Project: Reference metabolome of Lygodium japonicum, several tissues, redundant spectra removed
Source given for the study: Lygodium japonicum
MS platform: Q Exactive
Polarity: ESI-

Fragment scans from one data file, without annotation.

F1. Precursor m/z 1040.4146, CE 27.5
pic 634.260 / 16
pic 633.257 / 100
pic 615.247 / 7
pic 471.197 / 8
pic 470.193 / 70
pic 452.182 / 8
pic 398.172 / 11
pic 315.135 / 9
pic 286.096 / 6
pic 244.082 / 6
pic 233.092 / 6
pic 232.085 / 25
pic 231.078 / 18
pic 190.075 / 22
pic 189.067 / 13
pic 175.051 / 6
pic 174.043 / 16
pic 173.036 / 8
pic 161.048 / 7
pic 150.056 / 19
pic 149.048 / 6
pic 148.041 / 17

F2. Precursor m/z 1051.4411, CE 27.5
pic 634.261 / 17
pic 633.257 / 100
pic 471.197 / 7
pic 470.194 / 62
pic 452.182 / 8
pic 398.171 / 13
pic 315.135 / 8
pic 286.097 / 6
pic 244.082 / 7
pic 243.076 / 5
pic 233.093 / 8
pic 232.085 / 26
pic 231.078 / 17
pic 190.075 / 18
pic 189.067 / 10
pic 175.052 / 5
pic 174.043 / 13
pic 173.036 / 6
pic 161.048 / 5
pic 150.056 / 15
pic 149.048 / 5
pic 148.041 / 12

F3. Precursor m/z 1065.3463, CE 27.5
pic 594.155 / 13
pic 593.152 / 100
pic 286.044 / 4
pic 285.041 / 56
pic 284.033 / 41
pic 257.046 / 4
pic 256.036 / 4
pic 255.030 / 33
pic 229.051 / 7
pic 227.035 / 18
pic 151.004 / 2

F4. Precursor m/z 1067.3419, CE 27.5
pic 620.246 / 6
pic 619.241 / 36
pic 576.254 / 14
pic 575.252 / 100
pic 492.200 / 7
pic 412.189 / 19
pic 395.161 / 55
pic 370.178 / 7
pic 328.131 / 7
pic 303.136 / 6
pic 259.108 / 6
pic 254.082 / 6
pic 242.083 / 12
pic 199.077 / 11
pic 198.070 / 8
pic 179.083 / 9
pic 177.067 / 6
pic 174.043 / 7
pic 173.035 / 5
pic 150.056 / 8
pic 148.041 / 10
pic 136.077 / 15

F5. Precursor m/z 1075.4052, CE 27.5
pic 1075.405 / 42
pic 1045.397 / 23
pic 880.349 / 5
pic 862.339 / 7
pic 832.335 / 9
pic 436.188 / 35
pic 425.146 / 59
pic 406.178 / 26
pic 380.198 / 7
pic 363.195 / 9
pic 362.188 / 94
pic 333.149 / 9
pic 318.125 / 7
pic 308.177 / 7
pic 239.119 / 39
pic 229.062 / 6
pic 199.088 / 6
pic 194.046 / 7
pic 163.040 / 100
pic 145.030 / 51
pic 119.050 / 82
pic 117.035 / 20

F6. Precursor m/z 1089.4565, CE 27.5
pic 634.261 / 17
pic 633.257 / 100
pic 615.250 / 5
pic 471.196 / 6
pic 470.194 / 61
pic 410.171 / 5
pic 398.173 / 11
pic 340.131 / 5
pic 315.135 / 9
pic 286.097 / 6
pic 244.083 / 7
pic 232.085 / 22
pic 231.078 / 16
pic 190.075 / 17
pic 189.067 / 9
pic 175.051 / 6
pic 174.043 / 14
pic 173.035 / 7
pic 161.048 / 5
pic 150.056 / 15
pic 149.048 / 5
pic 148.041 / 15

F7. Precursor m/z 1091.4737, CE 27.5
pic 634.260 / 15
pic 633.257 / 100
pic 615.248 / 6
pic 471.197 / 6
pic 470.194 / 56
pic 452.184 / 6
pic 398.173 / 10
pic 315.136 / 7
pic 286.097 / 5
pic 244.086 / 5
pic 233.092 / 6
pic 232.085 / 22
pic 231.078 / 18
pic 190.075 / 18
pic 189.067 / 9
pic 175.051 / 5
pic 174.043 / 13
pic 173.035 / 8
pic 161.049 / 5
pic 150.056 / 13
pic 149.048 / 5
pic 148.040 / 14

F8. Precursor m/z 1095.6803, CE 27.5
pic 679.503 / 2
pic 678.500 / 18
pic 677.497 / 100
pic 451.329 / 6
pic 373.187 / 4
pic 331.176 / 2
pic 225.161 / 9
pic 113.024 / 3
pic 101.024 / 2
pic 83.050 / 8
pic 81.035 / 4

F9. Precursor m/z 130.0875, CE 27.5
pic 130.087 / 100
pic 122.268 / 2
pic 102.504 / 2
pic 98.218 / 4
pic 87.045 / 5
pic 85.785 / 2
pic 85.030 / 6
pic 69.240 / 10
pic 69.236 / 3
pic 67.486 / 2
pic 56.507 / 2

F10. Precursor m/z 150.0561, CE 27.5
pic 150.056 / 2
pic 109.049 / 4
pic 108.046 / 100

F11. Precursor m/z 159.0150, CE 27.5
pic 159.015 / 5
pic 117.955 / 6
pic 117.005 / 10
pic 116.929 / 3
pic 115.025 / 4
pic 59.014 / 100

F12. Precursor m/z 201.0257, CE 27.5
pic 201.026 / 11
pic 159.015 / 2
pic 157.036 / 5
pic 59.014 / 100

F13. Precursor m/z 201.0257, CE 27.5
pic 201.026 / 11
pic 157.036 / 5
pic 59.014 / 100

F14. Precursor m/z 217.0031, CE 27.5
pic 217.003 / 23
pic 174.992 / 29
pic 132.982 / 2
pic 90.972 / 2
pic 59.014 / 100

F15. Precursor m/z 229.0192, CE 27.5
pic 103.015 / 65
pic 85.004 / 5
pic 59.014 / 100

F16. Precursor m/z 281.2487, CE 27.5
pic 281.249 / 100
pic 273.664 / 2
pic 225.620 / 2
pic 211.583 / 2
pic 109.078 / 2
pic 106.516 / 2
pic 98.225 / 5
pic 67.514 / 2
pic 62.893 / 2
pic 54.715 / 2
pic 51.652 / 2

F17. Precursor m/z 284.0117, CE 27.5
pic 284.012 / 35
pic 266.968 / 6
pic 242.053 / 11
pic 236.956 / 6
pic 224.042 / 77
pic 214.021 / 14
pic 206.956 / 4
pic 196.010 / 13
pic 184.010 / 31
pic 154.906 / 4
pic 143.001 / 4
pic 142.000 / 100
pic 141.919 / 4
pic 140.918 / 7
pic 136.950 / 5
pic 136.940 / 31
pic 127.025 / 4
pic 114.989 / 44
pic 112.923 / 9
pic 99.989 / 5
pic 78.959 / 14
pic 69.976 / 8

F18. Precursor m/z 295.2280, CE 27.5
pic 295.228 / 100
pic 196.215 / 1
pic 172.608 / 2
pic 154.478 / 2
pic 120.782 / 2
pic 100.978 / 1
pic 71.303 / 2
pic 51.377 / 2

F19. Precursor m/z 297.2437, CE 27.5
pic 297.244 / 100
pic 295.228 / 1
pic 279.232 / 1
pic 251.237 / 1
pic 216.011 / 1
pic 184.020 / 1
pic 183.012 / 7
pic 69.066 / 1
pic 69.062 / 3
pic 59.014 / 1
pic 54.936 / 1

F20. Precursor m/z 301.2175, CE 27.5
pic 301.217 / 100
pic 205.124 / 5
pic 205.104 / 1

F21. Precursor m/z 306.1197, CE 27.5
pic 145.049 / 4
pic 144.046 / 100

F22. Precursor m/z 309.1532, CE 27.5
pic 309.149 / 3
pic 181.046 / 4
pic 180.043 / 100
pic 179.017 / 7
pic 148.053 / 45

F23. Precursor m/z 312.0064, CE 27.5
pic 312.006 / 2
pic 184.010 / 23
pic 171.015 / 3
pic 170.993 / 7
pic 170.978 / 11
pic 169.995 / 100
pic 143.001 / 4
pic 142.000 / 71
pic 126.005 / 7
pic 117.005 / 6
pic 59.014 / 4

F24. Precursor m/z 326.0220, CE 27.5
pic 185.012 / 8
pic 184.010 / 100
pic 140.021 / 3

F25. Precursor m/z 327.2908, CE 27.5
pic 327.290 / 63
pic 215.397 / 4
pic 214.354 / 5
pic 182.705 / 5
pic 177.496 / 5
pic 138.334 / 4
pic 73.743 / 5
pic 70.898 / 9
pic 59.014 / 100
pic 58.634 / 4

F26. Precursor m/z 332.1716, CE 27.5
pic 328.444 / 25
pic 260.660 / 22
pic 118.067 / 24
pic 114.814 / 23
pic 106.169 / 23
pic 98.217 / 24
pic 73.940 / 21
pic 69.220 / 100
pic 69.215 / 91
pic 60.904 / 20

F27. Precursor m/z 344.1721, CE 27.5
pic 289.144 / 100
pic 189.827 / 97
pic 134.974 / 91
pic 119.121 / 83
pic 113.038 / 100
pic 53.922 / 86
pic 52.003 / 93

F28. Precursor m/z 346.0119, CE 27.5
pic 205.002 / 3
pic 204.028 / 12
pic 204.001 / 42
pic 203.023 / 35
pic 202.989 / 2
pic 202.027 / 29
pic 201.026 / 8
pic 159.034 / 2
pic 61.988 / 100
pic 61.018 / 2
pic 60.017 / 8
pic 59.014 / 74

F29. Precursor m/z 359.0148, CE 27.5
pic 359.018 / 4
pic 218.007 / 3
pic 217.003 / 100
pic 202.027 / 2
pic 201.026 / 26
pic 174.993 / 22
pic 157.036 / 3
pic 132.982 / 2
pic 59.014 / 90

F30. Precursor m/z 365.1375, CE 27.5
pic 363.031 / 30
pic 315.371 / 37
pic 275.094 / 49
pic 210.033 / 33
pic 135.045 / 35
pic 129.173 / 30
pic 119.051 / 34
pic 97.913 / 30
pic 96.960 / 100
pic 96.100 / 32
pic 83.050 / 28
pic 59.014 / 49
pic 52.987 / 29

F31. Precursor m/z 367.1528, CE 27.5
pic 367.149 / 56
pic 318.835 / 35
pic 305.106 / 34
pic 299.868 / 33
pic 235.737 / 29
pic 145.030 / 45
pic 135.045 / 44
pic 119.050 / 43
pic 113.025 / 39
pic 101.025 / 42
pic 96.960 / 46
pic 85.112 / 31
pic 85.030 / 36
pic 73.029 / 64
pic 71.014 / 97
pic 59.014 / 100

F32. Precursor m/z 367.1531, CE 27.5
pic 346.400 / 39
pic 307.177 / 62
pic 248.204 / 44
pic 101.025 / 40
pic 71.014 / 67
pic 59.014 / 100

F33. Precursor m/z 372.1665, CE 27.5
pic 167.108 / 42
pic 112.041 / 37
pic 96.960 / 27
pic 89.025 / 40
pic 87.009 / 47
pic 83.050 / 35
pic 59.014 / 100

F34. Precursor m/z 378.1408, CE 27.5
pic 331.280 / 3
pic 318.107 / 3
pic 315.145 / 11
pic 281.063 / 6
pic 258.114 / 4
pic 228.827 / 3
pic 197.119 / 10
pic 152.996 / 16
pic 145.995 / 2
pic 142.869 / 2
pic 116.929 / 6
pic 111.009 / 3
pic 99.926 / 3
pic 96.976 / 2
pic 96.970 / 2
pic 89.997 / 3
pic 78.959 / 17
pic 71.014 / 4
pic 68.998 / 5
pic 61.988 / 100
pic 59.014 / 7

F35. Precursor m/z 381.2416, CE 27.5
pic 297.867 / 99
pic 149.112 / 78
pic 147.168 / 100
pic 72.106 / 82

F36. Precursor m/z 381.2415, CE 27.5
pic 295.635 / 13
pic 153.145 / 12
pic 124.802 / 13
pic 98.218 / 28
pic 82.446 / 11
pic 69.995 / 14
pic 69.341 / 100

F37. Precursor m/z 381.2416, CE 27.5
pic 349.626 / 87
pic 176.365 / 89
pic 174.465 / 100
pic 158.907 / 93
pic 93.181 / 91
pic 75.920 / 87
pic 68.148 / 90
pic 59.014 / 97

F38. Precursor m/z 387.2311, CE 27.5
pic 373.277 / 100
pic 207.113 / 82
pic 160.833 / 100
pic 56.014 / 77

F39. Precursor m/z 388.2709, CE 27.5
pic 216.987 / 9
pic 105.023 / 11
pic 69.593 / 9
pic 69.007 / 100

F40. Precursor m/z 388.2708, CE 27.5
pic 308.680 / 14
pic 247.688 / 15
pic 246.693 / 17
pic 240.783 / 15
pic 217.410 / 15
pic 158.259 / 13
pic 141.210 / 14
pic 135.194 / 13
pic 121.769 / 13
pic 80.297 / 14
pic 78.065 / 13
pic 74.674 / 13
pic 69.401 / 100
pic 59.313 / 12
pic 56.298 / 12
pic 51.845 / 15

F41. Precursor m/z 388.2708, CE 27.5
pic 378.875 / 100
pic 341.722 / 93
pic 323.109 / 89
pic 272.751 / 99
pic 259.325 / 92
pic 68.095 / 82

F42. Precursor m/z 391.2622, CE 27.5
pic 255.234 / 16
pic 152.809 / 11
pic 120.880 / 9
pic 109.968 / 9
pic 68.996 / 100

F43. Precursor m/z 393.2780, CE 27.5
pic 114.909 / 100
pic 71.038 / 87
pic 54.000 / 97
pic 53.958 / 93

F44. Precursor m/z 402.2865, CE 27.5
pic 398.246 / 100
pic 269.608 / 94
pic 231.454 / 93
pic 189.109 / 88
pic 139.379 / 83
pic 71.618 / 87
pic 58.649 / 88

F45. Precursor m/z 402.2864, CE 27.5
pic 350.057 / 19
pic 312.693 / 16
pic 287.783 / 15
pic 69.352 / 100
pic 69.348 / 31
pic 63.382 / 17
pic 58.506 / 14
pic 50.697 / 15

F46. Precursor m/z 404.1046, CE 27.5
pic 61.988 / 100

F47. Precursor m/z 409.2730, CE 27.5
pic 176.004 / 87
pic 152.996 / 100
pic 91.030 / 93
pic 66.910 / 91
pic 53.974 / 89

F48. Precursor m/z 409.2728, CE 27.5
pic 192.107 / 12
pic 152.609 / 15
pic 126.124 / 11
pic 102.542 / 14
pic 95.588 / 12
pic 94.725 / 13
pic 91.031 / 12
pic 69.257 / 100
pic 52.730 / 12
pic 52.156 / 13

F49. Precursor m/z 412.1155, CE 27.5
pic 69.071 / 5
pic 61.988 / 100

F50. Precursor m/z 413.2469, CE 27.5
pic 69.991 / 100
pic 69.987 / 49
pic 62.990 / 27
pic 51.068 / 24

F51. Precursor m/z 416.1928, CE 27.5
pic 400.375 / 35
pic 161.047 / 35
pic 137.868 / 32
pic 71.014 / 45
pic 59.014 / 100

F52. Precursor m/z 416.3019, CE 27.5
pic 271.096 / 12
pic 85.973 / 12
pic 69.000 / 100
pic 68.996 / 46
pic 51.912 / 13

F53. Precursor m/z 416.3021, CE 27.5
pic 183.046 / 13
pic 176.200 / 15
pic 98.225 / 26
pic 90.233 / 13
pic 81.501 / 13
pic 69.310 / 100
pic 58.423 / 12

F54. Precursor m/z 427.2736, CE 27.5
pic 388.365 / 97
pic 327.079 / 86
pic 320.399 / 85
pic 286.312 / 84
pic 283.734 / 85
pic 265.215 / 94
pic 254.149 / 83
pic 224.099 / 86
pic 108.940 / 89
pic 97.865 / 81
pic 61.988 / 100

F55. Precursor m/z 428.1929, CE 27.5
pic 327.090 / 50
pic 300.790 / 37
pic 223.076 / 49
pic 161.943 / 32
pic 119.035 / 64
pic 109.029 / 30
pic 101.025 / 40
pic 89.025 / 54
pic 71.014 / 55
pic 59.014 / 100

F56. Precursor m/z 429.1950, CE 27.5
pic 172.955 / 4
pic 116.929 / 6
pic 116.921 / 5
pic 115.921 / 100
pic 100.934 / 4
pic 99.926 / 6

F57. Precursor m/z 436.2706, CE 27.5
pic 362.114 / 26
pic 169.773 / 25
pic 167.626 / 23
pic 165.974 / 21
pic 135.154 / 23
pic 112.347 / 22
pic 102.488 / 25
pic 98.219 / 38
pic 69.566 / 47
pic 69.562 / 100
pic 50.859 / 28
pic 50.121 / 24

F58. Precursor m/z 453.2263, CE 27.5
pic 453.227 / 100
pic 161.025 / 25
pic 103.040 / 66
pic 59.014 / 57

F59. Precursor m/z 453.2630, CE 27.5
pic 429.925 / 100
pic 377.855 / 80
pic 255.302 / 82
pic 250.888 / 79
pic 181.170 / 80

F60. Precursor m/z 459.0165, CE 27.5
pic 417.004 / 2
pic 318.006 / 8
pic 317.004 / 100
pic 302.028 / 9
pic 301.027 / 52
pic 274.994 / 6
pic 259.016 / 2
pic 217.003 / 40
pic 201.026 / 17
pic 187.010 / 2
pic 174.993 / 22
pic 172.994 / 3
pic 160.016 / 8
pic 159.015 / 94
pic 144.999 / 2
pic 132.982 / 2
pic 117.005 / 11
pic 115.025 / 9
pic 59.014 / 92
